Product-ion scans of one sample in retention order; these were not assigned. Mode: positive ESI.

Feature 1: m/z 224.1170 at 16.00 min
84.9593 ... 2,
87.0441 ... 100,
88.0475 ... 9,
89.0599 ... 2,
101.0959 ... 1,
120.0447 ... 6,
172.0754 ... 2,
175.0640 ... 1,
176.9806 ... 1,
178.0322 ... 6,
199.9956 ... 1,
201.0800 ... 7,
206.0274 ... 8,
208.0427 ... 6,
212.0587 ... 2,
217.0747 ... 4,
219.0913 ... 15,
220.0939 ... 1

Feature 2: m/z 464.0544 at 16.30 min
217.0435 ... 3,
219.9892 ... 1,
288.0392 ... 1,
345.0195 ... 1,
464.0565 ... 100

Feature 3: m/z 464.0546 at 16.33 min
217.0434 ... 3,
464.0561 ... 100

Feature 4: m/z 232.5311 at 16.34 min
97.0653 ... 31,
99.9869 ... 31,
120.0447 ... 65,
137.0063 ... 83,
173.0124 ... 27,
177.0240 ... 15,
178.0324 ... 22,
186.0369 ... 27,
190.0325 ... 72,
191.0394 ... 45,
198.0929 ... 24,
214.1222 ... 14,
216.1021 ... 24,
217.0432 ... 100,
219.0354 ... 30,
219.9894 ... 38,
225.0194 ... 21,
227.0654 ... 15

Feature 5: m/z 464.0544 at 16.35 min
217.0435 ... 3,
345.0198 ... 1,
464.0561 ... 100

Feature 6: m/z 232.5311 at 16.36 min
58.9603 ... 16,
99.9872 ... 65,
120.0450 ... 59,
137.0057 ... 100,
138.0248 ... 14,
173.0140 ... 38,
186.0376 ... 13,
190.0328 ... 90,
191.0407 ... 28,
203.0273 ... 14,
211.0232 ... 13,
214.1218 ... 12,
217.0439 ... 63,
219.0367 ... 13,
219.9890 ... 48,
225.0211 ... 26,
227.0643 ... 13,
229.0435 ... 14

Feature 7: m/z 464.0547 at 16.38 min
217.0435 ... 3,
345.0192 ... 1,
464.0561 ... 100

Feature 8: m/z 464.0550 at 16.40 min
217.0434 ... 2,
464.0561 ... 100

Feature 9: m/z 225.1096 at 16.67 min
58.9947 ... 2,
84.9606 ... 3,
101.9496 ... 2,
120.0444 ... 7,
133.0527 ... 4,
134.0597 ... 3,
145.9306 ... 1,
150.0379 ... 2,
158.0845 ... 2,
178.0325 ... 20,
179.0367 ... 3,
180.0269 ... 2,
189.0253 ... 3,
206.0272 ... 100,
207.0305 ... 12,
207.0933 ... 2,
208.0234 ... 7,
208.0415 ... 3

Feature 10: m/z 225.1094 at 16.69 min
58.9944 ... 2,
84.9599 ... 3,
98.9757 ... 1,
101.9499 ... 3,
120.0449 ... 6,
150.0367 ... 2,
158.0827 ... 2,
176.9803 ... 2,
178.0327 ... 21,
179.0358 ... 3,
189.0248 ... 4,
190.0299 ... 1,
205.0427 ... 2,
206.0273 ... 100,
207.0306 ... 17,
207.0920 ... 1,
208.0224 ... 5,
222.0228 ... 2

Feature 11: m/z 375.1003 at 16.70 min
120.0448 ... 6,
132.0445 ... 7,
137.0056 ... 8,
150.0552 ... 3,
192.0491 ... 6,
202.0329 ... 3,
208.0430 ... 100,
209.0461 ... 11,
210.0398 ... 3,
220.0429 ... 16,
221.0461 ... 2,
243.9740 ... 2,
247.0173 ... 2,
287.0142 ... 3,
289.0093 ... 35,
290.0116 ... 4,
307.0214 ... 6,
357.0906 ... 3

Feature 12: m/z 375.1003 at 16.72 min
120.0445 ... 4,
132.0445 ... 11,
137.0060 ... 9,
150.0552 ... 5,
192.0477 ... 5,
202.0321 ... 2,
208.0431 ... 100,
209.0462 ... 13,
210.0393 ... 4,
220.0430 ... 14,
221.0464 ... 2,
247.0161 ... 1,
287.0147 ... 2,
289.0097 ... 20,
290.0124 ... 2,
307.0203 ... 4,
321.0708 ... 2,
357.0914 ... 2

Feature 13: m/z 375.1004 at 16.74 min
120.0445 ... 4,
132.0446 ... 10,
137.0056 ... 11,
150.0552 ... 4,
192.0480 ... 4,
202.0323 ... 3,
208.0431 ... 100,
209.0464 ... 11,
210.0387 ... 5,
220.0428 ... 11,
221.0459 ... 1,
261.9848 ... 2,
287.0135 ... 2,
289.0099 ... 18,
290.0128 ... 2,
307.0196 ... 4,
321.0695 ... 2,
357.0908 ... 2

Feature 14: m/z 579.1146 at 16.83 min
181.0765 ... 3,
198.0798 ... 3,
199.0868 ... 29,
200.0897 ... 4,
234.0047 ... 9,
261.9863 ... 2,
261.9995 ... 5,
276.9313 ... 2,
289.0100 ... 12,
290.0132 ... 2,
294.9430 ... 3,
307.0213 ... 2,
333.9900 ... 12,
334.9924 ... 2,
381.0370 ... 100,
382.0398 ... 26,
383.0342 ... 11,
384.0374 ... 2

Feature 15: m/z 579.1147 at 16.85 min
181.0768 ... 3,
198.0788 ... 2,
199.0869 ... 27,
200.0908 ... 4,
234.0042 ... 7,
235.0086 ... 1,
261.9992 ... 4,
289.0096 ... 6,
294.9417 ... 2,
300.0011 ... 1,
333.9894 ... 5,
334.9916 ... 1,
381.0367 ... 100,
382.0398 ... 25,
383.0350 ... 10,
384.0367 ... 3,
442.1579 ... 1,
460.0789 ... 1

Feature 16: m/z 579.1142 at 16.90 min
181.0765 ... 3,
198.0788 ... 2,
199.0868 ... 26,
200.0905 ... 3,
234.0044 ... 8,
235.0087 ... 1,
261.9855 ... 2,
261.9993 ... 5,
289.0097 ... 9,
294.9424 ... 2,
307.0205 ... 1,
333.9892 ... 6,
334.9923 ... 1,
381.0367 ... 100,
382.0398 ... 25,
383.0346 ... 9,
384.0360 ... 2,
460.0789 ... 2

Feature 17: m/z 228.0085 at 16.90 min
84.9593 ... 9,
97.9918 ... 10,
114.9706 ... 9,
118.9425 ... 9,
119.9512 ... 14,
120.0446 ... 21,
133.0539 ... 7,
152.0290 ... 6,
163.9398 ... 10,
178.0333 ... 29,
179.0352 ... 7,
180.0280 ... 14,
184.0983 ... 10,
194.0119 ... 7,
206.0272 ... 46,
207.0316 ... 19,
208.0236 ... 100,
209.0259 ... 19

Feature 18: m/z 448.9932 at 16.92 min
206.0264 ... 2,
243.9746 ... 64,
244.9776 ... 8,
245.9703 ... 4,
261.9849 ... 100,
262.9884 ... 11,
263.9812 ... 5,
279.9956 ... 62,
280.9990 ... 7,
281.9929 ... 3,
414.1282 ... 2,
431.1508 ... 2,
447.1932 ... 1

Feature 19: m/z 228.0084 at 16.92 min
84.9596 ... 24,
114.9717 ... 13,
119.9508 ... 12,
120.0446 ... 10,
133.0529 ... 6,
150.0362 ... 6,
152.0344 ... 6,
163.9417 ... 8,
178.0306 ... 26,
179.0356 ... 7,
180.0299 ... 19,
181.0781 ... 10,
184.1004 ... 9,
206.0274 ... 54,
207.0315 ... 19,
208.0232 ... 100,
209.0254 ... 16,
211.0862 ... 11

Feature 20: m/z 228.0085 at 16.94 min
84.9599 ... 24,
97.9908 ... 12,
114.9711 ... 10,
119.9518 ... 8,
120.0450 ... 20,
143.9967 ... 6,
163.9403 ... 11,
178.0340 ... 22,
179.0360 ... 10,
180.0281 ... 29,
181.0740 ... 8,
190.0286 ... 9,
199.1234 ... 8,
206.0276 ... 71,
207.0304 ... 34,
208.0236 ... 100,
209.0267 ... 32,
211.0869 ... 15

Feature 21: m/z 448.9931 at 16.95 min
206.0271 ... 3,
243.9747 ... 68,
244.9779 ... 8,
245.9700 ... 3,
261.9852 ... 100,
262.9879 ... 12,
263.9814 ... 5,
265.9788 ... 2,
279.9958 ... 59,
280.9987 ... 7,
281.9931 ... 3,
414.1280 ... 3,
415.1303 ... 2,
431.1523 ... 1,
447.1929 ... 3

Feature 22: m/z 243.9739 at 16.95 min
120.0445 ... 6,
120.0802 ... 2,
157.9930 ... 2,
170.9993 ... 2,
176.0015 ... 2,
178.0340 ... 6,
188.9655 ... 1,
194.0142 ... 2,
200.1067 ... 3,
206.0272 ... 100,
207.0297 ... 10,
208.0225 ... 2,
210.1146 ... 2,
214.0482 ... 2,
222.0199 ... 2,
224.9881 ... 2,
228.1023 ... 3,
243.9744 ... 71

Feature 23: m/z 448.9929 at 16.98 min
206.0275 ... 2,
237.1385 ... 2,
238.1459 ... 2,
243.9745 ... 64,
244.9765 ... 8,
245.9714 ... 5,
261.9850 ... 100,
262.9882 ... 11,
263.9810 ... 5,
265.9780 ... 1,
279.9955 ... 71,
280.9980 ... 8,
281.9914 ... 3,
289.0093 ... 1,
414.1281 ... 3,
415.1322 ... 3,
431.1523 ... 2,
447.1921 ... 7

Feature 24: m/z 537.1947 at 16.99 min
195.0914 ... 1,
236.1181 ... 2,
243.9744 ... 4,
261.9854 ... 6,
279.9952 ... 4,
307.0538 ... 2,
341.1522 ... 3,
357.1487 ... 3,
359.1638 ... 30,
360.1668 ... 9,
361.1684 ... 1,
370.1557 ... 2,
398.1339 ... 7,
399.1354 ... 3,
399.1660 ... 2,
400.1486 ... 100,
401.1518 ... 32,
402.1491 ... 6

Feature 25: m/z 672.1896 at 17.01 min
193.0763 ... 2,
211.0866 ... 28,
212.0898 ... 3,
261.9858 ... 1,
307.0542 ... 43,
308.0570 ... 9,
309.0540 ... 2,
325.0647 ... 100,
326.0675 ... 21,
327.0647 ... 5,
348.1346 ... 10,
349.1374 ... 2,
370.1027 ... 1

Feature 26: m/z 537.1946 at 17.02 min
236.1191 ... 3,
243.9744 ... 2,
261.9859 ... 3,
279.9961 ... 1,
281.1114 ... 1,
315.1744 ... 2,
341.1534 ... 4,
342.1567 ... 1,
357.1476 ... 3,
359.1635 ... 36,
360.1670 ... 9,
361.1700 ... 2,
398.1337 ... 8,
399.1361 ... 3,
400.1484 ... 100,
401.1518 ... 28,
402.1487 ... 5,
403.1504 ... 1

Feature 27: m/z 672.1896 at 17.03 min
193.0760 ... 1,
211.0868 ... 30,
212.0900 ... 5,
307.0541 ... 45,
308.0575 ... 8,
309.0508 ... 2,
325.0650 ... 100,
326.0678 ... 20,
327.0619 ... 5,
348.1347 ... 11,
349.1385 ... 2

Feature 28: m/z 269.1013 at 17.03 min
120.0447 ... 51,
138.0553 ... 5,
177.0246 ... 57,
178.0320 ... 45,
179.0387 ... 10,
190.0324 ... 8,
195.0921 ... 19,
201.0797 ... 5,
211.1234 ... 4,
220.0992 ... 4,
222.1157 ... 14,
223.1232 ... 18,
224.1311 ... 100,
225.1346 ... 19,
236.1191 ... 18,
237.1395 ... 10,
248.1313 ... 13,
254.2490 ... 6

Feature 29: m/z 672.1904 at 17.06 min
193.0780 ... 1,
211.0870 ... 30,
212.0901 ... 4,
307.0540 ... 43,
308.0572 ... 8,
309.0517 ... 1,
325.0648 ... 100,
326.0683 ... 19,
327.0628 ... 5,
348.1347 ... 11,
349.1382 ... 3,
398.0970 ... 1

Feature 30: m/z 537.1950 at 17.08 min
236.1181 ... 2,
261.9864 ... 1,
315.1732 ... 1,
341.1525 ... 3,
357.1480 ... 2,
359.1633 ... 30,
360.1671 ... 6,
361.1703 ... 1,
398.1332 ... 7,
399.1364 ... 3,
400.1485 ... 100,
401.1515 ... 27,
402.1504 ... 6

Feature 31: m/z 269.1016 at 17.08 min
120.0444 ... 51,
138.0544 ... 5,
177.0246 ... 53,
178.0318 ... 41,
179.0387 ... 12,
190.0320 ... 5,
195.0919 ... 15,
201.0793 ... 4,
207.0501 ... 6,
222.1159 ... 10,
223.1234 ... 9,
224.1313 ... 100,
225.1345 ... 18,
236.1187 ... 17,
237.1389 ... 9,
248.1308 ... 10,
254.2482 ... 47,
255.2521 ... 6

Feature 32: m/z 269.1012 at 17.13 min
120.0446 ... 51,
138.0553 ... 4,
177.0244 ... 49,
178.0319 ... 35,
179.0396 ... 12,
190.0316 ... 6,
195.0919 ... 16,
207.0510 ... 6,
211.1226 ... 5,
220.0996 ... 5,
223.1227 ... 8,
224.1311 ... 100,
225.1344 ... 16,
236.1183 ... 17,
237.1391 ... 8,
248.1314 ... 11,
254.2486 ... 54,
255.2524 ... 6

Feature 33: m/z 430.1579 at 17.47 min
195.0922 ... 2,
198.0553 ... 3,
223.1225 ... 2,
237.1395 ... 1,
267.0766 ... 1,
293.2016 ... 14,
294.2044 ... 3,
307.0543 ... 2,
356.0871 ... 1,
382.1018 ... 1,
398.1331 ... 100,
399.1364 ... 26,
400.1330 ... 5,
427.2249 ... 4,
428.2280 ... 1

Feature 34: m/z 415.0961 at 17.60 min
204.0482 ... 49,
205.0516 ... 5,
220.0435 ... 29,
232.0435 ... 20,
250.0541 ... 5,
260.0385 ... 10,
274.9938 ... 4,
278.0491 ... 4,
287.0150 ... 12,
289.0102 ... 100,
293.0052 ... 5,
300.0018 ... 7,
301.0098 ... 6,
307.0207 ... 19,
307.0544 ... 56,
308.0574 ... 9,
325.0653 ... 9,
333.9898 ... 19

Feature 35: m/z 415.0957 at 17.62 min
204.0482 ... 38,
205.0517 ... 5,
220.0436 ... 24,
232.0435 ... 15,
250.0543 ... 4,
260.0377 ... 8,
278.0488 ... 4,
287.0147 ... 12,
289.0100 ... 100,
290.0126 ... 4,
293.0043 ... 6,
300.0016 ... 4,
301.0095 ... 5,
307.0205 ... 18,
307.0545 ... 44,
308.0571 ... 8,
325.0648 ... 8,
333.9903 ... 17

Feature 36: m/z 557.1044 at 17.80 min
120.0439 ... 1,
233.0483 ... 9,
234.0527 ... 1,
235.0458 ... 2,
263.0810 ... 2,
307.0543 ... 100,
308.0569 ... 18,
309.0522 ... 4,
325.0651 ... 66,
326.0679 ... 14,
327.0637 ... 3,
333.9919 ... 1,
384.0811 ... 1,
422.0702 ... 1

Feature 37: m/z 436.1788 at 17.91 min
190.0329 ... 1,
229.0538 ... 3,
242.0624 ... 1,
245.0850 ... 2,
257.0848 ... 15,
258.0898 ... 4,
259.0822 ... 5,
289.0100 ... 10,
290.0111 ... 2,
299.1317 ... 100,
300.1349 ... 20,
301.1291 ... 31,
302.1321 ... 7,
305.0044 ... 2,
307.0207 ... 2,
333.9895 ... 4,
378.0468 ... 2,
434.1100 ... 13

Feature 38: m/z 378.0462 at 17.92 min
208.0432 ... 9,
209.0461 ... 5,
210.0436 ... 2,
224.0406 ... 3,
247.0161 ... 3,
259.0099 ... 6,
261.0063 ... 2,
287.0147 ... 3,
289.0100 ... 44,
290.0133 ... 5,
291.0080 ... 2,
293.0055 ... 2,
301.0094 ... 2,
307.0208 ... 8,
307.0555 ... 2,
313.2070 ... 2,
343.1268 ... 2,
378.0470 ... 100

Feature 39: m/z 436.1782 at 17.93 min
229.0529 ... 2,
231.0499 ... 1,
242.0612 ... 1,
245.0844 ... 2,
257.0847 ... 14,
258.0898 ... 3,
259.0816 ... 4,
289.0099 ... 9,
299.1316 ... 100,
300.1353 ... 18,
301.1292 ... 32,
302.1320 ... 4,
305.0047 ... 2,
307.0204 ... 2,
307.0542 ... 1,
333.9898 ... 2,
434.1102 ... 8

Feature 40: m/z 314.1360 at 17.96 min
91.0552 ... 7,
120.0439 ... 10,
169.0771 ... 7,
178.0317 ... 10,
191.0410 ... 7,
195.0935 ... 10,
202.0478 ... 100,
203.0510 ... 18,
217.0544 ... 26,
220.0975 ... 7,
248.9018 ... 7,
260.0937 ... 6,
275.1181 ... 43,
276.1225 ... 28,
277.1229 ... 6,
280.0725 ... 6,
286.1330 ... 10,
289.0095 ... 6

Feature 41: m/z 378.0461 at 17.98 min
208.0434 ... 6,
209.0468 ... 4,
224.0399 ... 3,
239.9627 ... 3,
259.0101 ... 7,
261.0065 ... 2,
287.0162 ... 2,
289.0102 ... 30,
290.0127 ... 5,
307.0206 ... 5,
322.0382 ... 8,
324.0342 ... 2,
332.9826 ... 2,
343.1280 ... 3,
344.1304 ... 2,
358.0154 ... 2,
360.0110 ... 2,
378.0469 ... 100

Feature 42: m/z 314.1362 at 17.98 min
86.1224 ... 7,
117.9981 ... 6,
120.0443 ... 8,
169.0785 ... 10,
178.0331 ... 8,
188.0953 ... 6,
190.0312 ... 7,
192.0348 ... 9,
202.0482 ... 100,
203.0512 ... 19,
208.0071 ... 8,
210.0794 ... 6,
217.0526 ... 29,
222.1139 ... 10,
225.1023 ... 12,
256.2644 ... 12,
275.1183 ... 53,
276.1218 ... 34

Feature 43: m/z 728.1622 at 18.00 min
182.0834 ... 1,
193.0766 ... 2,
210.0798 ... 2,
211.0872 ... 77,
212.0905 ... 11,
213.0936 ... 1,
234.0042 ... 3,
262.0000 ... 1,
348.1349 ... 12,
349.1389 ... 3,
381.0370 ... 100,
382.0407 ... 21,
383.0354 ... 10,
384.0385 ... 2,
438.0905 ... 2,
472.0783 ... 3,
591.1166 ... 2

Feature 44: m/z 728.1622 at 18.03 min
182.0838 ... 1,
193.0774 ... 2,
210.0799 ... 2,
211.0871 ... 74,
212.0908 ... 11,
213.0926 ... 2,
234.0060 ... 2,
262.0011 ... 1,
348.1349 ... 12,
349.1381 ... 3,
381.0372 ... 100,
382.0403 ... 23,
383.0352 ... 8,
384.0385 ... 2,
410.0977 ... 1,
438.0917 ... 2,
472.0798 ... 2

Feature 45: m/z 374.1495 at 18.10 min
120.0442 ... 2,
132.0444 ... 4,
137.0053 ... 3,
150.0555 ... 2,
208.0430 ... 36,
209.0456 ... 4,
210.0411 ... 1,
289.0100 ... 16,
307.0190 ... 3,
314.0928 ... 2,
314.1292 ... 2,
322.0383 ... 6,
327.1017 ... 8,
328.1040 ... 2,
342.1246 ... 100,
343.1285 ... 23,
344.1332 ... 3,
374.1505 ... 3

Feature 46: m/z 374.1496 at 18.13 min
132.0442 ... 2,
137.0056 ... 1,
208.0433 ... 24,
209.0452 ... 3,
210.0391 ... 1,
289.0098 ... 10,
298.0982 ... 2,
307.0191 ... 2,
314.0936 ... 2,
314.1282 ... 2,
322.0374 ... 2,
327.1005 ... 8,
328.1033 ... 2,
342.1244 ... 100,
343.1278 ... 24,
344.1316 ... 3,
374.1516 ... 3

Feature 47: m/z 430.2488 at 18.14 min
108.0440 ... 1,
195.0922 ... 44,
196.0960 ... 11,
198.0560 ... 1,
206.0275 ... 1,
208.1000 ... 3,
209.1081 ... 2,
210.1118 ... 1,
220.0448 ... 1,
237.1387 ... 1,
265.1688 ... 1,
293.2020 ... 100,
294.2049 ... 26,
295.2088 ... 2,
307.0539 ... 2,
313.2032 ... 1

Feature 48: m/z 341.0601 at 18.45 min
120.0456 ... 15,
178.0323 ... 6,
190.0320 ... 22,
206.0281 ... 6,
222.0215 ... 5,
226.2179 ... 12,
295.0639 ... 10,
296.0684 ... 4,
297.0610 ... 5,
307.0275 ... 100,
307.0558 ... 4,
308.0314 ... 16,
309.0245 ... 30,
309.0661 ... 4,
313.2066 ... 7,
323.0474 ... 5,
324.0567 ... 17,
325.0575 ... 4

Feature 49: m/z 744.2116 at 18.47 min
223.0880 ... 3,
251.0818 ... 5,
253.1310 ... 2,
268.0851 ... 4,
269.0884 ... 2,
283.1083 ... 100,
284.1106 ... 18,
285.1138 ... 3,
286.0992 ... 5,
307.0537 ... 22,
308.0591 ... 6,
325.0653 ... 71,
326.0678 ... 23,
327.0609 ... 4,
345.1103 ... 2,
388.1306 ... 38,
389.1311 ... 11,
390.1387 ... 4

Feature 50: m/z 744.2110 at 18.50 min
197.0710 ... 2,
223.0847 ... 2,
251.0808 ... 9,
268.0852 ... 4,
283.1086 ... 100,
284.1113 ... 16,
286.0972 ... 5,
307.0541 ... 25,
308.0599 ... 5,
309.0500 ... 2,
325.0643 ... 78,
326.0680 ... 16,
327.0643 ... 5,
328.1083 ... 2,
345.1118 ... 5,
388.1306 ... 42,
389.1336 ... 14,
390.1363 ... 2

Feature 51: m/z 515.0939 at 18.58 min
178.0326 ... 49,
179.0345 ... 7,
190.0319 ... 4,
289.0093 ... 6,
316.0670 ... 6,
320.0590 ... 100,
321.0612 ... 21,
322.0577 ... 29,
333.9912 ... 5,
338.0702 ... 69,
339.0734 ... 22,
340.0670 ... 21,
351.0366 ... 11,
352.0366 ... 4,
353.0363 ... 4,
497.0875 ... 6,
499.0782 ... 4,
515.0979 ... 5

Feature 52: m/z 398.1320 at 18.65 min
120.0448 ... 32,
174.0894 ... 26,
178.0324 ... 19,
190.0328 ... 32,
192.1028 ... 21,
195.0903 ... 24,
200.0729 ... 16,
209.1075 ... 18,
228.2324 ... 30,
261.9842 ... 20,
288.2538 ... 24,
289.0091 ... 100,
298.9942 ... 27,
307.0545 ... 21,
313.2075 ... 17,
333.9888 ... 27,
378.0985 ... 19,
398.1349 ... 81

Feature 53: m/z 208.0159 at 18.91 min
70.9947 ... 6,
84.9598 ... 75,
102.9701 ... 5,
117.0577 ... 7,
120.0450 ... 9,
125.9871 ... 9,
150.0371 ... 5,
164.0262 ... 5,
169.0763 ... 100,
178.0322 ... 22,
180.0215 ... 15,
182.0186 ... 9,
185.0722 ... 11,
190.0326 ... 25,
192.0683 ... 12,
193.0764 ... 60,
206.0277 ... 34,
208.0167 ... 67

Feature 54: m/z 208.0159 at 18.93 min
70.9954 ... 4,
84.9600 ... 60,
117.0576 ... 9,
120.0449 ... 11,
125.9865 ... 5,
152.0260 ... 5,
164.0251 ... 5,
169.0765 ... 81,
178.0322 ... 15,
180.0213 ... 21,
181.0252 ... 5,
182.0184 ... 8,
185.0720 ... 7,
190.0324 ... 18,
192.0681 ... 4,
193.0767 ... 40,
206.0275 ... 26,
208.0165 ... 100

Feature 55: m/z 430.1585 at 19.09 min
190.0321 ... 1,
198.0552 ... 1,
307.0546 ... 5,
308.0555 ... 1,
344.0872 ... 1,
356.0860 ... 10,
357.0904 ... 4,
383.1099 ... 2,
386.0958 ... 2,
398.1331 ... 100,
399.1360 ... 24,
400.1365 ... 5,
401.1355 ... 1,
430.1575 ... 2

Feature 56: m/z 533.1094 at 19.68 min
190.0315 ... 3,
204.0480 ... 12,
205.0520 ... 3,
232.0435 ... 1,
250.0536 ... 2,
260.0374 ... 1,
307.0546 ... 24,
308.0572 ... 6,
309.0683 ... 2,
310.1005 ... 2,
325.0645 ... 10,
326.0681 ... 3,
327.0611 ... 1,
344.0853 ... 2,
347.0464 ... 1,
381.0370 ... 1,
399.2438 ... 2,
533.1107 ... 100

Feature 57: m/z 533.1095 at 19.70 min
120.0444 ... 3,
178.0333 ... 1,
190.0331 ... 4,
198.0551 ... 2,
204.0484 ... 13,
205.0508 ... 2,
250.0544 ... 3,
263.0833 ... 2,
307.0542 ... 56,
308.0572 ... 20,
309.0487 ... 4,
310.1013 ... 3,
325.0648 ... 22,
326.0681 ... 8,
327.0662 ... 2,
338.0510 ... 2,
347.0425 ... 2,
533.1110 ... 100

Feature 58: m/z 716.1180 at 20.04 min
273.0240 ... 3,
275.0216 ... 1,
307.0548 ... 32,
308.0580 ... 6,
309.0524 ... 2,
325.0650 ... 57,
326.0692 ... 10,
327.0611 ... 3,
392.0629 ... 100,
393.0661 ... 22,
394.0596 ... 37,
395.0631 ... 7,
396.0623 ... 2

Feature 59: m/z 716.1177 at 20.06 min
273.0253 ... 3,
275.0234 ... 1,
307.0546 ... 33,
308.0576 ... 6,
309.0534 ... 1,
325.0652 ... 55,
326.0685 ... 12,
327.0655 ... 3,
392.0630 ... 100,
393.0656 ... 23,
394.0601 ... 36,
395.0638 ... 8

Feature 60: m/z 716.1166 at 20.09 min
273.0252 ... 3,
275.0237 ... 1,
307.0534 ... 34,
308.0574 ... 7,
325.0651 ... 61,
326.0681 ... 13,
327.0648 ... 4,
392.0631 ... 100,
393.0651 ... 24,
394.0600 ... 35,
395.0637 ... 8,
437.1961 ... 1

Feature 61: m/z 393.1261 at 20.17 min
95.0847 ... 28,
120.0441 ... 33,
134.0278 ... 28,
146.0601 ... 34,
178.0317 ... 100,
190.0335 ... 27,
195.0536 ... 29,
198.0919 ... 28,
229.0550 ... 42,
230.0598 ... 31,
233.1075 ... 44,
234.0053 ... 31,
249.0426 ... 27,
289.0079 ... 85,
307.0529 ... 78,
317.0764 ... 29,
319.0912 ... 46,
393.1295 ... 82

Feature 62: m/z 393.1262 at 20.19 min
120.0449 ... 43,
178.0319 ... 100,
180.0373 ... 32,
190.0327 ... 57,
197.0711 ... 36,
220.0420 ... 31,
225.1023 ... 35,
231.0678 ... 27,
249.0429 ... 28,
289.0108 ... 86,
300.0043 ... 31,
307.0535 ... 51,
308.0535 ... 34,
313.2051 ... 35,
315.1141 ... 28,
317.0749 ... 98,
335.2468 ... 28,
393.1273 ... 81

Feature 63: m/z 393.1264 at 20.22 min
98.9756 ... 53,
120.0447 ... 43,
178.0313 ... 84,
179.0361 ... 37,
190.0347 ... 39,
207.0300 ... 49,
209.0844 ... 55,
218.0261 ... 36,
221.1079 ... 43,
223.0530 ... 45,
225.1020 ... 52,
227.0969 ... 54,
234.0056 ... 52,
289.0095 ... 77,
307.0571 ... 75,
317.0745 ... 54,
319.0904 ... 75,
393.1292 ... 100

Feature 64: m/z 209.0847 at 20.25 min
56.9649 ... 4,
70.9949 ... 8,
73.0102 ... 3,
84.9600 ... 100,
119.0175 ... 4,
120.0443 ... 14,
125.9869 ... 9,
132.0448 ... 3,
133.0319 ... 2,
144.0807 ... 6,
146.0595 ... 6,
147.0636 ... 6,
172.0752 ... 4,
178.0324 ... 8,
179.0368 ... 3,
190.0332 ... 23,
191.0382 ... 3,
207.0319 ... 4

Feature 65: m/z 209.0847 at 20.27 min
56.9647 ... 6,
61.0103 ... 2,
69.0696 ... 3,
70.9944 ... 8,
73.0105 ... 4,
84.9596 ... 100,
85.9627 ... 3,
102.9692 ... 3,
120.0445 ... 15,
125.9859 ... 9,
147.0623 ... 6,
178.0335 ... 7,
179.0354 ... 3,
190.0323 ... 35,
191.0355 ... 5,
191.0613 ... 3,
193.0756 ... 2,
207.0302 ... 8

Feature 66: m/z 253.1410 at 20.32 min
69.0699 ... 9,
79.0543 ... 4,
83.0868 ... 4,
84.9605 ... 14,
97.9910 ... 11,
98.9754 ... 16,
115.9603 ... 7,
117.9969 ... 4,
173.1162 ... 6,
190.0321 ... 5,
200.1077 ... 39,
201.1109 ... 100,
202.1153 ... 6,
210.0923 ... 6,
211.1204 ... 4,
218.1190 ... 4,
219.1208 ... 13,
227.0961 ... 8

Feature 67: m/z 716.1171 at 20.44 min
257.0839 ... 3,
273.0252 ... 2,
274.0245 ... 1,
307.0541 ... 35,
308.0569 ... 8,
309.0510 ... 2,
325.0650 ... 63,
326.0676 ... 15,
327.0611 ... 4,
391.0546 ... 2,
392.0630 ... 100,
393.0658 ... 27,
394.0601 ... 37,
395.0626 ... 11,
396.0593 ... 2

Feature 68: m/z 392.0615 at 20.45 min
120.0443 ... 30,
178.0327 ... 26,
190.0318 ... 25,
225.1007 ... 24,
226.2150 ... 22,
239.0118 ... 32,
254.1405 ... 20,
257.0220 ... 26,
298.3102 ... 52,
307.0533 ... 51,
313.2072 ... 17,
315.0987 ... 23,
333.0710 ... 100,
334.0709 ... 19,
345.0697 ... 52,
346.0727 ... 17,
390.3590 ... 71,
392.0627 ... 63

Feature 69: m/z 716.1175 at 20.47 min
257.0839 ... 2,
273.0248 ... 4,
274.0306 ... 2,
275.0219 ... 1,
279.1488 ... 1,
307.0544 ... 34,
308.0572 ... 8,
309.0497 ... 1,
325.0654 ... 66,
326.0681 ... 14,
327.0671 ... 3,
391.0538 ... 1,
392.0628 ... 100,
393.0662 ... 27,
394.0594 ... 32,
395.0626 ... 8,
396.0551 ... 1

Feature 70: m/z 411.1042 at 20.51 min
120.0439 ... 14,
146.0283 ... 33,
172.0436 ... 49,
190.0325 ... 95,
191.0382 ... 17,
229.1351 ... 11,
230.0266 ... 14,
232.0642 ... 96,
234.0051 ... 23,
234.0578 ... 33,
248.0200 ... 11,
258.0802 ... 100,
259.0819 ... 20,
307.0541 ... 34,
308.2971 ... 20,
313.2073 ... 12,
325.0647 ... 14,
411.1051 ... 20

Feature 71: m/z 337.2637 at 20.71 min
100.0761 ... 1,
120.0445 ... 10,
134.0272 ... 1,
176.0172 ... 2,
178.0358 ... 1,
182.0837 ... 1,
190.0324 ... 1,
195.0915 ... 1,
204.0117 ... 20,
222.0224 ... 48,
224.0386 ... 1,
263.0821 ... 1,
279.0780 ... 1,
313.2069 ... 1,
323.0493 ... 27,
324.0508 ... 1,
335.2485 ... 2,
337.2650 ... 100

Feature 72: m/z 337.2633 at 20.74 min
83.0846 ... 1,
87.0255 ... 1,
88.0225 ... 1,
120.0445 ... 11,
134.0268 ... 10,
176.0164 ... 2,
182.0835 ... 1,
199.1523 ... 1,
204.0119 ... 17,
222.0226 ... 42,
224.0385 ... 3,
263.0806 ... 1,
279.0764 ... 1,
289.0105 ... 1,
313.2064 ... 1,
323.0493 ... 22,
335.2479 ... 2,
337.2648 ... 100

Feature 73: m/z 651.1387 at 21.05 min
128.0531 ... 16,
146.0274 ... 100,
172.0426 ... 24,
204.0143 ... 14,
206.0318 ... 25,
307.0545 ... 69,
308.0588 ... 14,
309.0690 ... 50,
325.0657 ... 62,
326.0695 ... 24,
335.0855 ... 15,
367.0581 ... 16,
379.0579 ... 100,
380.0607 ... 30,
381.0562 ... 16,
411.0794 ... 36,
429.0903 ... 14,
514.0907 ... 28

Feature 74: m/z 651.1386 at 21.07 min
86.0968 ... 11,
146.0269 ... 61,
172.0436 ... 26,
204.0153 ... 11,
206.0312 ... 22,
307.0543 ... 79,
308.0583 ... 18,
309.0700 ... 32,
310.0740 ... 12,
325.0653 ... 52,
326.0681 ... 17,
335.0852 ... 14,
369.0705 ... 10,
379.0574 ... 100,
380.0600 ... 21,
381.0701 ... 11,
411.0811 ... 24,
514.0925 ... 27

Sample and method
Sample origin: Pseudomonas protegens
Mass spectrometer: maXis
Preparation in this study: Cultures grown in DMBgly, KsB, MM9 or R4 media; extracts analysed by LC-MS/MS on a maXis qTOF.
Strain: Pf5
Medium: DMBgly
Data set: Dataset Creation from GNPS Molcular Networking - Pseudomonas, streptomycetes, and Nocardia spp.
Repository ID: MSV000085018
